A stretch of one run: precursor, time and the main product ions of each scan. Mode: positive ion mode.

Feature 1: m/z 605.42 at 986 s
strong (>30%): 605.42
medium (5-30%): 136.09 140.14 146.07 158.95 232.98 301.13 309.19 334.14 387.51 408.77 449.83 464.59 489.36 495.17 503.12 559.50 561.51 562.26 569.45 587.81 603.49

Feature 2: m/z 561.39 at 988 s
strong (>30%): 561.40
medium (5-30%): 159.61 173.08 254.72 279.11 285.79 315.19 329.24 349.67 453.35 493.12 499.14 502.74 542.47 542.57 544.33 545.50 546.50 557.16 558.56 559.38 561.52

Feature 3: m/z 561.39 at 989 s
strong (>30%): 561.39
medium (5-30%): 217.11 495.16 541.88 559.34
weak (<5%): 173.07 284.05 315.66 347.34 355.25 371.67 377.27 379.32 390.81 432.80 450.52 456.23 461.31 471.41 489.43 558.42 559.15

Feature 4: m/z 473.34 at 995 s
strong (>30%): 473.34
medium (5-30%): 67.23 135.00 150.46 173.08 186.89 199.09 201.17 232.56 246.19 375.30 392.15 399.13 403.16 414.76 434.76 437.20 450.17 468.36 471.24 471.36 473.44

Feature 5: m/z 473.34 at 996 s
strong (>30%): 473.34
medium (5-30%): 206.13 219.11 231.50 327.20 373.22 410.46 414.65 455.32 471.24 473.27
weak (<5%): 109.76 133.09 161.07 246.97 302.14 306.88 405.91 417.77 439.45 442.75 448.97

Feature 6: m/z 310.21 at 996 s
strong (>30%): 310.21
medium (5-30%): 73.52 87.31 146.00 149.02 213.11 264.17 270.28 271.08 271.30 289.12 295.21 308.23 308.32 310.12 310.17

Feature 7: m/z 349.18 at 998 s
strong (>30%): 349.18
medium (5-30%): 57.63 85.87 111.11 136.94 143.21 197.01 221.23 238.13 278.11 303.68 309.21 310.19 347.22 347.25 348.97 349.24
weak (<5%): 209.58 310.25

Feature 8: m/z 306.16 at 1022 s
strong (>30%): 306.16 306.25
medium (5-30%): 66.63 75.10 90.39 116.20 143.52 202.03 206.78 212.16 230.77 238.90 245.18 249.86 266.21 271.72 272.91 275.11 279.28 281.23 292.24 306.05

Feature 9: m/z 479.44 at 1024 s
strong (>30%): 461.43 479.44
medium (5-30%): 48.83 97.05 125.11 152.13 185.17 197.49 223.86 225.14 229.22 299.61 321.32 332.53 355.25 397.56 421.10 422.36 423.37 462.43 477.42 479.38

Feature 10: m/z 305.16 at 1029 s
strong (>30%): 305.16
medium (5-30%): 305.24
weak (<5%): 53.75 69.02 72.38 89.08 96.78 106.96 137.40 149.02 181.30 184.14 208.89 210.72 221.19 222.78 249.06 286.26 291.92 302.91 304.92 304.97

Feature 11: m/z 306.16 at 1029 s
strong (>30%): 306.16
medium (5-30%): 51.28 71.29 80.00 90.94 102.09 111.66 116.24 149.02 197.02 197.19 217.09 239.45 247.39 261.22 263.12 267.14 273.57 283.54 295.12 304.19 306.24

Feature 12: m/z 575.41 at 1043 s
strong (>30%): 575.41
medium (5-30%): 261.23 291.16 295.32 303.22 306.66 333.20 335.17 395.33 398.80 440.97 471.21 477.02 525.56 547.96 557.15 572.82 573.41 575.33 575.49
weak (<5%): 203.10 266.13

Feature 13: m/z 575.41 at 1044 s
strong (>30%): 575.41
medium (5-30%): 162.89 206.31 226.04 365.75 371.16 421.25 429.16 434.19 473.36 508.75 513.37 517.42 533.79 542.85 543.80 559.13 573.33 573.48 575.22 575.29 575.53

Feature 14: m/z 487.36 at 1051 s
strong (>30%): 487.36
medium (5-30%): 485.34
weak (<5%): 94.53 106.87 110.97 129.98 179.07 222.25 265.20 315.73 345.24 346.97 351.74 357.22 387.22 406.33 412.28 456.25 463.54 485.11 485.28 485.78

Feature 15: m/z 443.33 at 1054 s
strong (>30%): 443.33
medium (5-30%): 101.06 141.11 156.63 226.95 230.71 237.63 240.89 248.80 254.03 277.05 285.72 301.10 306.90 376.50 404.34 407.43 419.24 421.33 424.36 441.31 441.34

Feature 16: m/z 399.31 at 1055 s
strong (>30%): 399.31
medium (5-30%): 142.94 166.26 181.03 190.32 204.70 218.99 238.90 284.26 311.28 329.24 344.21 361.19 375.46 375.97 379.15 379.32 380.32 381.26 382.97 396.97 399.24

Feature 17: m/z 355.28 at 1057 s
strong (>30%): 355.28
medium (5-30%): 115.06 119.03 134.08 173.38 201.02 230.15 258.21 275.25 281.25 297.26 305.69 311.23 315.16 315.27 338.33 341.85 342.52 343.21 351.30 353.26 355.43

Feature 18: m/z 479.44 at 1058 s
strong (>30%): 461.42 479.44
medium (5-30%): 90.98 139.15 162.06 171.61 220.96 226.96 235.10 302.98 321.32 357.24 363.29 418.37 421.35 425.37 438.42 441.30 462.42 463.43 477.35 477.42

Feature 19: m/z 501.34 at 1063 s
strong (>30%): 501.34
medium (5-30%): 56.05 123.72 129.99 177.08 184.89 226.95 294.93 325.56 329.19 330.21 364.13 388.86 428.56 445.43 455.34 467.78 498.37 498.44 499.31 499.35 501.44

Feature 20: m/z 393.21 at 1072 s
strong (>30%): 393.21
medium (5-30%): 79.36 100.07 144.77 218.59 226.96 229.52 279.21 305.92 317.29 329.23 393.12 393.16

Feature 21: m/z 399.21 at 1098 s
strong (>30%): 399.21
medium (5-30%): 84.68 114.08 200.81 212.11 216.85 227.10 239.03 265.95 301.14 343.63 366.33 379.33 385.75 396.28 396.44 397.33 398.95 399.11 399.30
weak (<5%): 311.26 311.29

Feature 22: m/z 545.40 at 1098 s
strong (>30%): 545.40
medium (5-30%): 119.08 137.06 168.02 171.01 176.99 191.15 192.17 226.94 294.95 304.91 321.70 393.29 420.94 422.08 475.33 479.08 483.28 502.49 511.31 542.40 545.65

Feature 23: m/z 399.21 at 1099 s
strong (>30%): 399.21
medium (5-30%): 397.32 399.30
weak (<5%): 70.87 123.65 144.73 169.09 175.17 197.98 243.07 256.06 266.94 269.02 301.14 313.62 316.09 318.09 329.24 361.37 379.32 384.24 397.22

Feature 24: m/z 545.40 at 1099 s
strong (>30%): 545.40
medium (5-30%): 99.02 173.08 201.19 229.63 243.16 280.50 290.11 372.94 399.21 401.37 408.96 421.31 427.87 428.21 437.22 481.26 487.86 530.48 531.44 533.96 545.48

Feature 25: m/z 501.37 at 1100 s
strong (>30%): 226.95 501.38
medium (5-30%): 120.51 226.72 235.13 252.89 294.93 300.85 300.96 320.86 351.15 362.93 369.23 426.95 430.92 431.30 443.33 467.38 498.82 499.30 499.43 501.47

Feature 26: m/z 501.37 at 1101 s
strong (>30%): 501.37
medium (5-30%): 108.25 114.04 130.42 158.96 226.95 227.96 246.59 252.87 294.94 319.02 320.85 322.94 362.93 364.95 427.29 431.21 460.36 465.03 482.08 485.22 499.37

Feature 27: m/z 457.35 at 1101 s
strong (>30%): 457.35
medium (5-30%): 56.70 120.04 184.89 191.99 197.66 201.14 204.54 235.93 242.84 265.96 291.28 312.43 320.87 327.24 376.21 392.60 394.63 423.64 439.32 455.10 457.23

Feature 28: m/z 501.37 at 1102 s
strong (>30%): 501.37
medium (5-30%): 122.10 184.89 226.95 252.88 362.92 499.28
weak (<5%): 169.63 220.04 239.15 239.41 255.13 294.93 296.16 340.19 344.01 366.01 389.84 400.22 458.32 485.92 499.41

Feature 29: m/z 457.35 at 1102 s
strong (>30%): 455.31 457.35
medium (5-30%): 153.06 215.28 230.04 233.19 319.31 319.42 321.24 323.25 329.17 339.02 343.24 370.31 393.21 393.24 401.28 420.27 421.32 436.53 454.29 455.28

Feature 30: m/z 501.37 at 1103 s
strong (>30%): 501.38
medium (5-30%): 158.96 171.04 199.01 226.95 228.95 317.90 320.31 320.86 362.93 425.25 435.09 499.37 501.46
weak (<5%): 122.95 144.33 367.28 371.27 372.53 430.92 465.42 501.27

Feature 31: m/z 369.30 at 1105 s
strong (>30%): 369.30
medium (5-30%): 131.01 132.98 147.15 235.00 313.10 329.15 359.31 367.24
weak (<5%): 124.75 131.30 201.42 248.34 267.00 268.26 268.49 301.00 305.14 309.20 312.43 353.25 365.87

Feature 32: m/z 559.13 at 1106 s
strong (>30%): 559.13 559.38
medium (5-30%): 52.82 137.10 226.95 240.90 244.17 253.62 255.34 308.81 409.60 410.39 423.72 502.33 513.28 513.38 541.42 550.30 556.33 556.44 557.35 559.53

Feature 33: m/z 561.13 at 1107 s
strong (>30%): 559.13 559.38 561.13
medium (5-30%): 144.66 192.08 207.17 279.18 299.05 328.45 337.25 368.07 397.16 412.30 440.80 501.37 516.98 529.50 538.09 545.52 551.96 555.16 561.43

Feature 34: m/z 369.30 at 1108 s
strong (>30%): 369.30
medium (5-30%): 355.07 369.43
weak (<5%): 49.15 84.56 127.68 138.13 184.89 224.02 233.08 263.90 283.26 300.08 302.92 303.08 311.20 318.73 321.64 347.33 363.00 364.65 367.69

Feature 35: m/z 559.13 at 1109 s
strong (>30%): 559.13 559.38
medium (5-30%): 191.11 191.52 197.98 226.95 239.96 353.25 455.30 522.29 526.34 531.36 543.30 551.49 555.36 555.87 556.31 556.35 556.86 557.01 557.55 559.50

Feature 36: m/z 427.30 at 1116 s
strong (>30%): 427.31
medium (5-30%): 105.62 115.29 158.96 172.00 176.11 199.07 213.10 223.14 226.95 241.12 248.27 295.25 306.90 311.30 329.52 333.28 357.15 373.25 388.17 398.17 401.39

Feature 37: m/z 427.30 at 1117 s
strong (>30%): 427.30
medium (5-30%): 143.09 226.95 372.35 410.75 419.40 425.33 425.37
weak (<5%): 114.21 150.13 166.10 203.57 263.05 270.49 320.23 362.91 370.95 372.26 377.24 387.32 403.29 407.26

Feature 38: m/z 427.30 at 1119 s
strong (>30%): 427.30
medium (5-30%): 53.84 106.96 117.03 150.38 158.96 173.08 177.10 185.01 195.74 220.95 226.95 269.15 286.16 301.19 396.35 418.38 425.19 425.30 425.76 427.23 427.39

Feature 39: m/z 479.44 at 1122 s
strong (>30%): 461.43 479.44
medium (5-30%): 61.28 116.97 139.11 225.14 226.13 302.92 321.32 335.23 353.10 365.34 373.25 391.28 421.36 436.22 441.07 441.29 462.42 464.32 476.79 477.00

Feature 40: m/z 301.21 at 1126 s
strong (>30%): 301.21
medium (5-30%): 97.67 163.89 184.89 256.17 259.57 290.64 300.99 301.14
weak (<5%): 70.44 128.57 149.45 164.34 189.02 219.35 227.71 262.11 267.11 269.84 277.39 286.00 299.27

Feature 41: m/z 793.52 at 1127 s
strong (>30%): 793.53
medium (5-30%): 72.31 83.57 133.29 165.26 261.14 301.19 301.21 320.86 363.28 377.34 379.30 430.91 448.97 461.42 541.42 689.62 709.55 712.43 791.73 793.41 793.71

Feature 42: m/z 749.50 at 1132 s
strong (>30%): 749.50
medium (5-30%): 83.36 129.99 130.60 173.12 174.05 202.95 208.95 226.95 251.27 274.92 301.21 433.34 492.40 501.42 546.95 577.69 582.95 730.67 746.70 746.76 749.64

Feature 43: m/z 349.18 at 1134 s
strong (>30%): 349.18
weak (<5%): 86.07 96.21 116.08 149.62 169.56 177.69 183.10 201.04 206.75 209.19 214.23 217.09 274.98 299.03 336.34 338.32 338.79 347.18 347.21 349.11 349.27

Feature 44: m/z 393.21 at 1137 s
strong (>30%): 393.21
medium (5-30%): 129.98 172.13 173.12 247.93 259.92 266.12 284.27 286.92 306.21 345.24 360.30 375.51 391.24 391.30 392.88
weak (<5%): 128.56 183.98 310.64 314.17 329.94 349.19

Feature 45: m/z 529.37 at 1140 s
strong (>30%): 529.37
medium (5-30%): 108.11 158.97 226.95 243.94 289.69 301.21 459.14 460.31 465.20 471.00 473.44 482.37 497.30 512.45 526.32 527.34 527.40 529.07 529.14 529.24 529.32

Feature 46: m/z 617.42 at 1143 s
strong (>30%): 617.42
medium (5-30%): 164.97 226.95 263.25 264.25 439.20 488.85 502.93 520.33 557.49 564.63 614.34 615.00 615.58 617.57
weak (<5%): 174.25 185.15 199.14 217.10 359.25 406.23 600.51

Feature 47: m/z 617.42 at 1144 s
strong (>30%): 617.42
medium (5-30%): 158.96 173.08 199.13 226.95 245.85 263.25 309.92 329.92 430.92 441.28 442.54 497.40 579.93 584.33 599.56 603.52 613.88 614.39 615.32 615.57 617.58

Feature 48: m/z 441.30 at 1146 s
strong (>30%): 441.30
medium (5-30%): 438.24 438.41 439.40
weak (<5%): 154.06 226.95 233.14 234.92 244.17 258.67 306.90 312.22 329.58 337.18 358.41 370.33 404.79 406.86 409.82 422.36 430.04 438.36

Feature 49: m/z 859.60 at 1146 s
strong (>30%): 441.30 442.30
medium (5-30%): 146.12 226.95 257.04 298.88 315.15 362.93 382.64 390.12 399.52 438.09 438.21 438.79 443.31 521.48 532.43 566.88 592.83 603.34 694.45 856.16

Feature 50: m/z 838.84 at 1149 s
strong (>30%): 226.95 294.94 566.89
medium (5-30%): 158.96 175.44 239.97 265.99 385.23 430.91 445.24 494.99 498.89 592.82 634.85 701.92 702.84 714.21 722.98 768.72 769.90 789.95 838.56

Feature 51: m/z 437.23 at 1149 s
strong (>30%): 421.37 437.23
medium (5-30%): 58.74 145.42 158.40 162.13 252.86 283.03 301.30 302.22 302.31 302.95 303.23 339.35 367.16 381.32 391.31 396.89 422.36 427.35 437.39 437.44

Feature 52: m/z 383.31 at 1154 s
strong (>30%): 383.31
medium (5-30%): 107.96 197.81 252.76 282.63 337.86 351.97
weak (<5%): 189.19 217.10 303.65 304.57 324.32 340.20 381.29 383.11 383.22

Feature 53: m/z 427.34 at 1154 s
strong (>30%): 427.34
medium (5-30%): 54.57 81.49 93.52 113.03 115.06 158.97 167.89 225.15 226.95 226.99 339.17 357.20 358.94 361.19 369.96 385.19 385.24 386.24 419.39 424.78 427.16

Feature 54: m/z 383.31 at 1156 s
strong (>30%): 383.31
medium (5-30%): 247.14 249.70 283.22 292.82 315.18
weak (<5%): 177.05 192.17 226.95 280.96 296.14 338.34 343.26 361.68 363.13 380.94 381.18 381.27 381.35 383.22

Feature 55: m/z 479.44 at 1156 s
strong (>30%): 421.36 441.30 462.43 479.44
medium (5-30%): 141.03 158.96 162.79 180.12 201.30 215.06 321.33 406.14 419.38 422.36 425.30 439.01 442.30 447.88 461.43 463.44 468.62 476.30

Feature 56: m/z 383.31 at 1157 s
strong (>30%): 383.31
medium (5-30%): 124.86 139.94 181.78 215.80 221.07 305.86 312.85 329.24 381.18 383.24
weak (<5%): 52.30 85.69 90.48 134.78 179.97 194.76 222.51 280.71 286.41 305.17 354.18

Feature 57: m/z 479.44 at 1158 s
strong (>30%): 321.32 441.30 461.43 479.44
medium (5-30%): 78.56 151.07 163.02 170.53 217.10 254.12 277.13 412.34 415.30 421.36 422.36 442.30 461.30 462.43 463.43 477.31 477.42 479.30

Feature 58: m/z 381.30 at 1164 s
strong (>30%): 381.30
medium (5-30%): 74.09 108.63 111.06 133.97 143.11 152.92 158.97 175.95 181.36 184.51 206.03 226.95 253.08 289.19 310.52 310.88 314.92 320.24 335.17 379.24 379.31

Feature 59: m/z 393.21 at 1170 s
strong (>30%): 393.21
medium (5-30%): 86.80 232.11 241.01 246.59 262.88 267.15 286.60 320.18 323.21 331.20 346.00 357.78 391.21 391.27 391.31 391.38
weak (<5%): 67.45 128.15 150.63 296.69 355.04

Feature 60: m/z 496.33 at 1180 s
strong (>30%): 226.95 362.93 496.33
medium (5-30%): 90.97 94.30 132.06 158.96 199.08 202.15 217.13 238.88 261.11 291.00 294.94 330.99 342.61 377.23 430.91 431.94 494.30 494.52 494.57

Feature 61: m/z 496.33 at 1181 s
strong (>30%): 158.96 226.95 362.93 496.33
medium (5-30%): 45.25 63.32 90.99 153.57 225.11 241.19 294.94 363.93 373.27 375.23 393.24 399.26 430.92 449.39 455.30 456.95 485.34 496.46

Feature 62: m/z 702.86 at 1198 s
strong (>30%): 226.95 430.91 498.90
medium (5-30%): 158.97 159.97 183.71 213.20 227.96 228.96 284.91 294.93 313.01 336.66 362.92 413.28 431.92 499.90 566.89 634.87 640.54 699.46 702.85

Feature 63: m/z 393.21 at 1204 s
strong (>30%): 393.21
medium (5-30%): 76.40 116.43 118.34 129.99 158.96 184.54 206.04 263.16 265.97 266.47 293.36 293.90 337.43 346.96 361.13 377.30 381.20 390.30 391.17 393.37

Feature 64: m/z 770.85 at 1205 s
strong (>30%): 226.95 362.92 498.90 634.88
medium (5-30%): 48.23 158.97 160.97 184.07 235.12 236.15 242.92 278.15 294.94 323.27 430.91 473.12 491.43 566.89 605.86 702.87 770.71 770.85

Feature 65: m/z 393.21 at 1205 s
strong (>30%): 393.21
medium (5-30%): 104.03 120.99 130.57 158.70 169.51 190.91 190.98 226.95 266.17 378.31 391.21 393.28

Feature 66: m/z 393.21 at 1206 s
strong (>30%): 393.21
medium (5-30%): 95.40 127.87 167.03 173.07 174.94 189.86 190.75 206.07 219.14 226.96 241.17 258.89 273.10 276.61 277.61 323.14 327.23 361.31 380.06 393.26 393.30

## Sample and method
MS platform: maXis
Study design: Microbial isolates (bacteria, fungi, cyanobacteria) were cultured from a Peltigera hymenina lichen on different agar media and extracted for LC-MS/MS. The data were co-networked with lichen scrape spectra to assign molecules to producer microbes.
Run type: blank
Data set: Lichen isolates
Repository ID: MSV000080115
